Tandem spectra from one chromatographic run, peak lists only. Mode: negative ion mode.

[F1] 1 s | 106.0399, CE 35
106.0398[100];
65.0133[14];
64.0180[12];
59.9953[1];
79.0289[1]

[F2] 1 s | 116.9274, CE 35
116.9274[100];
99.9246[20];
90.0085[3]

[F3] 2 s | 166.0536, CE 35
166.0535[100];
79.9561[49];
80.9640[4]

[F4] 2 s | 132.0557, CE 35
91.0289[100];
132.0556[98];
67.0289[68];
105.0446[31];
81.0446[20];
65.0133[16];
64.0180[6];
77.0133[5];
50.0024[4];
90.0336[3];
66.0336[2];
93.0004[2]

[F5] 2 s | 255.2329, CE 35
255.2328[100]

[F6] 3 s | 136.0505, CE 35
136.0506[100];
67.0289[39];
109.0395[35];
118.0399[33];
94.0399[32];
106.0397[29];
96.0314[25];
63.9611[20];
65.0133[19];
66.0085[15];
77.0130[15];
95.0239[15];
109.9412[14];
65.9972[12];
80.9238[12];
66.0792[11]

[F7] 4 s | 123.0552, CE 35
81.0446[100];
123.0553[68];
82.0286[36];
58.0287[16];
64.0181[14];
82.0399[11];
96.0444[7];
65.0133[7];
79.0291[5];
82.9531[5];
93.8840[4];
77.0834[4];
67.0563[4];
53.9365[3];
79.9875[3];
51.0655[3]

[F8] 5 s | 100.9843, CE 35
56.9946[100];
58.0286[62];
60.9919[54];
74.9926[43];
61.9873[43];
70.0218[37];
53.0436[32];
65.9443[30];
64.8938[29]

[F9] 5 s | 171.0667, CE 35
171.0668[100];
144.0557[51];
65.0133[46];
105.0446[28];
89.0132[28];
130.0399[22];
96.9589[19];
129.0448[12];
127.0752[9];
106.0398[9];
81.0445[7];
117.0446[4];
127.1119[4];
80.9158[3];
82.0005[3]

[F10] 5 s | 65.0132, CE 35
65.0133[100];
64.0055[3];
64.9691[1]

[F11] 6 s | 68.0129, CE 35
68.0129[100];
50.0024[44];
65.9973[3]

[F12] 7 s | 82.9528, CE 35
82.9529[100];
66.9580[6]

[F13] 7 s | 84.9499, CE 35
84.9499[100];
68.9550[5]

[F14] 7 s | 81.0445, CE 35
81.0446[100];
65.0133[18];
64.0180[5]

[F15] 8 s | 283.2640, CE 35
283.2641[100]

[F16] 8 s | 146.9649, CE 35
61.9871[100];
105.0445[4]

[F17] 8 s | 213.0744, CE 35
213.0780[100];
64.9690[21];
149.1155[13];
63.9612[10];
147.0999[8];
142.0042[4];
141.0005[4];
93.0527[3];
92.0493[3];
136.0428[2];
157.0152[2];
137.0465[2];
148.1122[2];
65.9684[2];
156.0115[1];
146.0966[1];
66.9648[1]

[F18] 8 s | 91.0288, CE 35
91.0289[100];
50.0024[23];
74.9895[18];
64.0181[6];
59.9660[3];
65.0133[2];
75.9610[2];
59.0127[1];
58.0823[1];
78.9540[1]

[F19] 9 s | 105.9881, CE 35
59.9953[100];
65.0133[72];
64.0181[57];
105.9882[13];
103.9693[5];
83.0078[5];
61.0372[4]

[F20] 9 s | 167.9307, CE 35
82.9529[100];
61.9871[72];
81.9519[8];
167.9309[3]

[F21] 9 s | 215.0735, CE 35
215.0736[100];
66.9648[22];
149.1155[13];
65.9570[11];
147.0998[9];
143.9998[6];
144.0081[5];
93.0527[4];
142.9963[4];
138.0386[3];
159.0108[2];
139.0418[2];
92.0493[2];
158.0075[2];
171.0191[1];
94.0368[1];
136.0229[1];
93.0331[1];
64.9693[1];
86.0520[1];
74.8804[1];
148.1124[1];
158.0150[1];
108.8782[1]

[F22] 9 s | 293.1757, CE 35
221.1542[100];
236.1050[84];
220.1464[49];
293.1773[26];
61.9871[22];
146.9649[14];
192.1152[8];
71.0126[6];
218.0416[5];
79.9561[3];
96.9589[3];
218.0949[3]

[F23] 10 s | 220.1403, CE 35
205.1229[100];
167.1637[32];
122.0737[28];
113.1286[26]

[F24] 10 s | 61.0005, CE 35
60.9919[100]

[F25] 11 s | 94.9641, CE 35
76.9688[100]

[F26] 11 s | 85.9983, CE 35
85.9983[100];
56.0827[2]

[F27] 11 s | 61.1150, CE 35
60.9918[100]

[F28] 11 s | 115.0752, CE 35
115.0752[100];
97.9301[33];
73.0395[22];
89.0133[7];
71.0490[7];
74.9243[5];
91.0387[5];
64.0181[5];
65.0132[5]

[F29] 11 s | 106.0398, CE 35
106.0399[100];
59.9953[16];
65.0133[15];
64.0181[14];
76.9507[1];
78.9452[1]

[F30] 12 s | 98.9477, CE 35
98.9478[100];
82.9528[2]

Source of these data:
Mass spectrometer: Q Exactive
Preparation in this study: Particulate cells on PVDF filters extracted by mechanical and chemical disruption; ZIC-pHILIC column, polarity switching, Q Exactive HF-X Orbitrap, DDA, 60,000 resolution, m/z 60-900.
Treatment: 13C7,15N-labelled homarine
Method: HILIC negative mode DDA
Setting: Puget Sound seawater, 8 m depth, summer
Material: marine particulate matter on filter
Latitude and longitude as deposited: 48.15 N, 123.01 W
Dose: 90 nM
Time: 0 hours
Study: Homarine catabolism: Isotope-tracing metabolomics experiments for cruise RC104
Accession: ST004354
